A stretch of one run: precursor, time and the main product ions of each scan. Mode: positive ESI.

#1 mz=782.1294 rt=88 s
144.082	100
145.084	8
161.108	24
162.111	5
622.026	18
623.034	5

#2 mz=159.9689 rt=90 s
91.058	5
115.055	17
116.052	7
117.067	25
125.006	3
128.052	5
143.074	38
144.045	23
144.080	100
145.084	6

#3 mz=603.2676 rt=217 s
227.059	21
228.062	3
245.070	38
246.074	4
263.081	59
264.083	8
281.093	5
415.164	100
416.168	20
417.167	5
433.175	5

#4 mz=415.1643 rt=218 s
95.047	4
105.069	5
123.040	4
153.024	5
171.032	4
189.042	6
193.059	4
193.092	4
193.124	6
207.057	4
209.050	11
227.060	51
228.063	12
239.062	4
245.070	100
246.074	8
251.062	4
263.083	60
264.081	6
267.118	6
270.040	4
281.091	7
283.080	5
355.079	4
357.079	4
413.249	11
415.163	7

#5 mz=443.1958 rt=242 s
95.051	5
109.100	8
123.041	12
136.061	6
137.060	6
149.096	9
160.095	6
179.072	8
219.141	4
223.065	19
241.074	52
242.077	5
246.102	5
258.170	6
259.086	98
260.088	16
261.089	6
277.097	100
278.100	9
280.080	6
295.108	7
297.116	5
302.196	18
315.136	32
316.138	8
383.170	7
396.291	7
426.283	5
440.300	13
441.250	6

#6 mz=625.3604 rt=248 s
331.954	2
344.173	3
393.972	3
413.976	2
455.986	3
468.250	7
469.255	2
475.993	3
477.990	5
540.007	13
541.010	3
558.018	5
593.332	5
622.029	100
623.032	24

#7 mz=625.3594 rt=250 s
344.173	2
393.972	2
468.249	6
469.252	2
475.996	3
477.990	5
540.006	12
541.009	2
558.016	4
593.332	5
622.029	100
623.032	22

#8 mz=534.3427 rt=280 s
105.069	3
115.075	2
125.090	3
137.057	4
159.081	3
181.081	3
187.149	3
222.113	3
227.064	3
237.107	3
245.193	3
321.132	3
375.205	3
386.259	3
404.268	3
409.240	3
488.338	13
489.336	3
499.262	3
534.344	100

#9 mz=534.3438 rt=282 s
123.042	13
137.057	7
159.010	6
163.035	5
175.151	8
181.082	8
255.117	8
311.139	5
386.271	5
488.333	12
507.334	5
531.299	6
534.343	100

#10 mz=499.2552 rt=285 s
231.093	3
251.096	7
257.106	3
267.122	3
269.106	36
270.111	3
287.117	61
288.122	9
305.128	100
306.131	16
307.136	3
323.139	8
499.259	12

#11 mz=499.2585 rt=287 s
97.065	4
121.062	3
123.044	6
123.117	4
125.058	4
159.078	4
177.093	4
179.069	4
181.083	8
193.083	4
197.077	8
205.160	4
213.119	4
221.156	7
231.087	4
235.131	4
237.108	7
239.096	4
251.099	9
269.106	37
271.081	5
279.127	4
287.117	73
288.119	7
289.113	4
295.155	7
305.129	100
306.130	10
307.124	7
311.147	4
323.140	8
379.218	5
481.191	3
497.221	4
497.274	4
499.259	15

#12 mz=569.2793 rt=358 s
121.065	8
121.101	5
123.042	8
123.081	5
123.114	5
137.060	8
139.114	5
142.939	5
149.099	6
181.081	8
209.083	8
211.096	5
217.194	5
223.096	8
235.130	5
253.106	5
255.119	5
265.139	5
269.136	5
291.156	5
299.265	8
307.121	5
311.151	10
323.144	10
325.160	8
367.179	5
375.222	5
383.204	5
510.248	6
541.280	6
566.284	5
567.332	5
567.369	8
569.276	100

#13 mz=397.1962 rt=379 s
97.064	5
175.030	6
209.078	12
223.097	7
293.166	7
327.192	6
345.192	6
395.205	7
397.200	100

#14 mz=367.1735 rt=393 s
121.063	6
123.081	10
135.082	9
161.096	5
164.079	6
165.052	6
165.091	5
209.080	6
237.107	8
307.150	5
307.229	5
309.164	6
347.257	26
348.262	6
365.148	5
365.269	100

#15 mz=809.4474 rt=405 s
157.020	8
163.114	6
237.144	6
807.504	6
809.444	100

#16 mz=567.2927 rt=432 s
137.059	7
195.097	10
207.135	6
209.080	6
235.136	5
249.109	5
267.120	8
279.116	6
321.238	6
327.134	5
385.198	5
492.255	5
523.272	12
539.300	5
549.247	5
565.245	21
565.333	6
567.294	100

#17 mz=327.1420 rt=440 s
95.085	24
121.063	59
123.044	33
123.085	27
184.211	37
186.222	100
237.108	27
267.116	27
325.197	23

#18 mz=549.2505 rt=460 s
99.045	4
123.042	4
137.056	3
197.077	5
209.077	4
211.094	3
253.108	4
285.138	4
419.218	4
421.235	7
433.201	4
435.209	4
447.216	4
448.228	6
449.243	5
450.239	3
454.233	4
461.197	3
462.230	3
463.215	3
477.247	3
478.239	11
493.255	7
494.265	3
495.270	3
520.260	4
521.255	27
522.264	9
523.269	16
524.276	5
525.289	3
535.274	7
549.250	100

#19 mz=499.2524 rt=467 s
123.042	98
132.993	23
137.058	42
155.010	27
163.073	29
179.071	56
179.103	36
181.086	64
183.063	23
193.083	50
195.098	33
197.079	31
205.083	33
209.080	26
211.096	54
223.094	38
225.072	23
235.131	60
237.108	54
253.113	26
255.119	46
267.116	37
293.140	66
295.153	100
308.159	25
309.134	25
311.148	43
311.189	23
325.156	27
341.158	23
367.178	27
497.365	73
499.251	43

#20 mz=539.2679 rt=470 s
99.045	4
123.042	13
137.058	6
165.127	4
173.022	4
179.105	3
181.083	12
181.123	3
193.084	6
235.132	9
237.109	8
249.114	4
250.116	3
255.122	4
267.122	6
295.118	5
295.160	4
309.165	5
311.142	4
323.144	4
423.231	3
479.346	3
495.275	6
510.224	3
537.366	3
537.392	5
539.266	100

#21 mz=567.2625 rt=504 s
123.042	9
137.056	4
177.090	2
179.071	4
181.084	5
193.086	5
197.078	3
209.081	4
221.116	3
223.098	4
235.127	3
251.126	3
253.105	5
253.145	2
267.120	3
269.139	3
281.148	3
295.154	3
323.146	4
422.243	4
454.240	5
455.243	4
479.282	3
494.237	2
495.213	3
495.269	4
505.262	19
506.262	8
507.271	5
523.266	12
524.268	5
539.268	6
540.269	4
565.253	8
565.338	4
567.260	100

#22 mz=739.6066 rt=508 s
113.059	5
123.042	12
137.058	12
153.055	4
177.087	4
179.066	4
181.083	6
195.102	5
197.073	7
209.077	9
209.113	4
223.096	4
237.109	6
291.122	4
293.173	4
295.149	8
313.165	4
321.176	5
323.142	7
325.160	4
341.159	5
351.144	4
351.176	4
367.171	5
381.161	5
381.299	100
382.306	29
383.296	4
385.188	11
395.159	5
395.210	4
425.216	7

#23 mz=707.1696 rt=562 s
123.042	19
137.056	9
181.083	3
195.098	4
197.080	9
205.046	5
209.080	6
211.096	4
223.100	4
237.107	6
239.126	4
251.125	5
255.123	7
267.121	5
269.143	5
285.131	4
293.132	5
295.150	5
299.067	4
309.171	4
312.149	4
325.163	5
329.162	13
341.162	4
345.155	4
351.178	6
367.178	6
369.186	5
385.186	4
393.192	4
409.209	4
421.221	4
431.186	4
449.238	3
705.378	9
707.166	100

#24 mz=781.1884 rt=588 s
123.044	6
137.058	9
164.082	3
195.100	6
197.081	5
206.895	4
207.098	3
209.077	5
211.095	9
223.063	3
223.097	6
226.951	3
237.108	9
255.124	6
267.123	5
281.138	3
295.150	3
307.150	3
311.145	4
323.152	3
329.152	4
337.165	3
341.159	4
357.072	4
381.191	5
385.187	4
387.204	3
393.198	3
393.246	4
401.211	3
427.230	3
441.221	3
459.220	3
481.241	3
779.426	5
781.189	100

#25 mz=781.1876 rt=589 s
137.058	12
181.084	6
195.101	6
197.079	16
209.078	11
211.091	9
216.922	13
221.114	6
223.096	8
226.953	6
237.111	14
239.130	6
253.107	10
253.141	14
255.119	10
283.115	8
285.129	7
293.134	10
295.156	13
309.164	9
313.162	6
329.156	6
337.162	6
349.160	6
351.174	6
353.196	8
381.187	8
385.182	6
387.195	6
403.191	7
425.217	6
427.235	8
438.213	6
441.202	9
475.266	7
781.186	100

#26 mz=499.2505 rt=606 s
90.976	14
123.042	100
137.057	32
151.072	16
158.962	19
165.051	15
177.089	22
179.067	37
179.103	23
181.083	61
183.061	14
193.082	28
195.100	61
197.079	33
209.081	33
211.095	31
221.113	23
223.093	27
235.131	30
237.110	76
238.115	14
251.087	16
251.127	37
253.106	17
255.119	24
269.137	18
293.136	25
295.153	40
307.148	13
309.167	26
311.151	15
353.196	20
367.171	24
369.190	18
497.269	33
499.248	28

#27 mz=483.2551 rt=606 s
123.042	75
137.058	24
165.056	13
175.033	11
177.090	13
179.067	27
179.103	18
181.083	66
183.062	14
193.085	19
195.099	59
197.078	24
207.100	12
209.079	33
209.116	25
221.079	13
221.113	16
223.093	30
235.130	44
237.110	100
239.090	14
249.111	14
251.125	32
253.107	13
253.143	12
265.107	14
267.119	16
283.115	12
291.156	18
293.139	21
295.154	56
351.175	15
353.193	21
481.241	29
481.285	12
483.255	16

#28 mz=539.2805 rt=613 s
121.063	15
123.041	75
163.073	20
177.091	22
179.068	27
181.083	38
193.083	18
195.100	37
197.079	29
207.099	13
209.079	32
211.096	18
221.117	30
223.094	27
235.128	30
237.109	100
249.107	17
251.127	24
253.102	12
253.140	20
277.144	21
279.121	23
282.279	32
291.155	12
293.137	17
295.151	60
309.167	16
311.150	17
335.149	14
351.179	15
353.185	16
367.177	12
409.227	16
536.285	13
537.264	24
539.285	21

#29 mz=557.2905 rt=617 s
123.042	100
123.078	14
137.058	31
179.069	23
179.105	17
181.084	63
193.084	33
195.099	53
197.078	31
209.078	36
211.095	22
221.115	12
223.096	29
226.952	16
235.129	17
237.108	64
239.126	20
251.126	33
253.140	15
255.123	48
279.121	17
283.116	13
293.172	17
295.153	69
297.167	13
309.165	27
311.148	30
311.181	16
313.165	24
325.164	23
351.178	22
353.194	12
425.216	18
555.277	27
555.321	15
557.291	29

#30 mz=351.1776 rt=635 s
80.949	7
90.977	13
121.061	7
123.041	16
165.090	8
177.088	6
179.068	26
179.103	8
181.085	7
193.083	14
195.099	10
207.061	6
209.077	15
217.077	6
221.116	15
223.097	10
235.092	68
235.128	16
236.095	8
237.110	19
251.126	8
263.123	6
263.158	6
265.104	7
265.145	6
277.145	9
283.119	6
291.123	16
291.155	15
293.137	100
294.142	11
295.150	19
335.152	6
349.162	20
349.195	27
351.175	60

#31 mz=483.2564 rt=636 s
123.042	60
137.057	32
153.053	11
163.074	16
177.090	33
179.067	20
181.084	63
193.083	23
194.089	10
195.101	26
197.078	31
209.078	18
209.113	14
211.094	15
221.115	14
223.094	25
235.133	15
237.110	100
239.091	12
251.089	12
251.125	30
251.160	10
253.141	21
255.121	16
267.117	11
277.144	21
295.151	51
296.153	13
309.170	14
311.148	16
351.181	15
353.194	15
407.200	11
423.231	18
481.270	24
483.259	31

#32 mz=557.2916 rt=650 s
90.976	18
123.042	100
137.057	57
139.073	19
153.052	16
158.964	22
179.070	21
179.105	25
181.082	81
191.027	16
193.084	21
195.099	50
197.078	24
209.079	30
223.096	32
226.953	38
235.131	21
237.110	74
239.127	19
251.125	30
253.105	39
253.138	18
255.120	32
267.120	21
269.132	19
295.149	62
297.130	18
307.150	16
309.170	26
311.144	56
313.159	29
325.160	18
329.160	21
351.176	18
555.278	31
557.290	34

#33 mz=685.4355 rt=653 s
123.041	4
137.058	4
179.068	3
179.104	2
181.084	7
193.087	2
195.099	4
197.076	3
209.080	5
211.093	2
216.922	3
221.118	2
223.093	3
226.951	4
235.130	2
237.110	5
255.120	4
267.122	2
269.137	2
295.151	4
311.147	3
323.149	2
325.165	2
329.160	3
341.158	2
343.178	1
351.178	2
365.200	2
367.170	2
369.189	5
381.189	4
383.172	2
385.184	2
397.186	2
399.198	2
685.435	100

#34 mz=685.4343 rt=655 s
123.043	6
137.056	3
175.035	1
179.068	2
181.084	3
193.088	1
195.100	2
197.078	2
209.078	3
211.096	2
226.951	2
237.112	2
251.123	1
253.105	2
253.142	1
255.121	3
267.124	1
295.152	2
311.146	3
313.164	1
323.147	2
325.162	3
327.139	1
329.157	3
337.161	1
341.155	2
351.183	1
367.170	2
369.191	3
381.190	3
383.170	1
387.194	1
425.214	1
683.338	1
683.440	1
685.435	100

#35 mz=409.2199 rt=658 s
123.042	20
137.059	17
147.003	11
163.073	11
177.087	18
179.069	66
179.105	20
181.084	21
183.065	11
193.082	17
195.100	28
197.082	10
205.043	9
207.101	10
209.078	28
223.093	44
235.131	9
237.111	100
249.109	9
251.127	17
277.140	12
279.155	12
291.157	19
293.137	13
295.154	27
333.172	9
335.187	12
339.138	9
349.165	11
349.196	25
351.179	45
352.173	10
407.167	9
407.204	18
407.244	21
409.219	57

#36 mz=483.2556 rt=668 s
123.041	62
137.057	24
139.076	10
163.074	15
177.089	17
179.068	31
181.084	49
193.084	32
195.099	32
197.078	13
209.079	26
209.115	22
211.095	14
221.115	12
223.093	31
235.132	37
237.110	100
238.116	10
239.123	14
251.125	23
253.104	15
253.140	10
255.121	20
267.120	15
277.139	16
293.174	13
295.152	52
296.159	12
309.131	11
309.167	15
311.147	17
351.177	20
353.193	22
481.240	26
481.271	25
483.258	22

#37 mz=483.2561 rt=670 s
123.042	69
137.059	25
163.076	13
164.077	14
177.089	18
179.067	45
179.104	14
181.082	58
193.083	30
195.099	40
197.080	16
209.077	34
221.116	21
223.094	41
235.130	32
237.111	100
251.124	29
253.108	12
253.142	12
255.118	17
265.102	13
267.120	17
279.117	15
279.154	19
293.135	25
293.176	17
295.151	59
307.153	12
309.133	17
311.147	15
351.178	27
353.194	15
423.236	12
481.240	25
481.274	26
483.257	35

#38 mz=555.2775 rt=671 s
123.042	91
137.057	28
158.964	37
177.090	21
179.069	38
179.103	19
181.084	64
183.060	18
193.084	20
195.099	73
197.077	40
209.078	46
223.096	20
226.951	31
235.129	38
237.109	100
251.127	45
255.120	17
265.105	30
267.122	25
269.138	19
281.136	18
293.135	20
293.173	23
295.152	52
309.129	19
309.166	26
311.143	28
323.146	27
351.177	22
353.192	23
365.188	22
367.209	18
425.217	18
553.294	38
555.275	37

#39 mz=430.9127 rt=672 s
90.976	65
121.066	10
123.043	22
137.057	12
158.964	100
161.016	6
175.038	6
179.066	7
179.106	7
181.086	13
183.062	22
193.085	7
195.090	6
197.075	10
207.099	10
209.079	14
211.094	7
223.093	12
226.952	44
233.036	6
237.108	10
238.116	7
255.120	8
265.106	6
278.178	6
283.117	6
295.114	17
295.147	15
296.118	7
297.135	8
365.193	7
375.252	9
428.233	12
428.305	11
429.224	10
429.317	20

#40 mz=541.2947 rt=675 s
123.041	48
158.964	14
177.089	16
179.070	16
181.085	60
183.064	14
193.083	35
195.098	26
197.080	24
200.953	21
209.078	30
221.114	15
223.093	29
235.132	26
237.111	56
238.114	14
239.089	12
239.125	13
251.125	34
253.105	16
255.119	16
267.121	17
282.280	100
283.283	83
284.285	16
293.133	14
293.172	17
295.152	56
296.156	15
299.305	20
307.151	13
309.164	15
351.177	31
353.192	27
539.282	35
541.296	33

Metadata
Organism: Ceratotherium simum simum
Mass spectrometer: maXis
Study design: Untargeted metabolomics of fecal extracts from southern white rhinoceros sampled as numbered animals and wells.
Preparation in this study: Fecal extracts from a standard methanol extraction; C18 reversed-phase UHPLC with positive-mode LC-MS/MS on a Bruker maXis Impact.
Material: feces
Method: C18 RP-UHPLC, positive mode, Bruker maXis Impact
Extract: methanol
Study: SD Zoo - TheWilds - Maxis
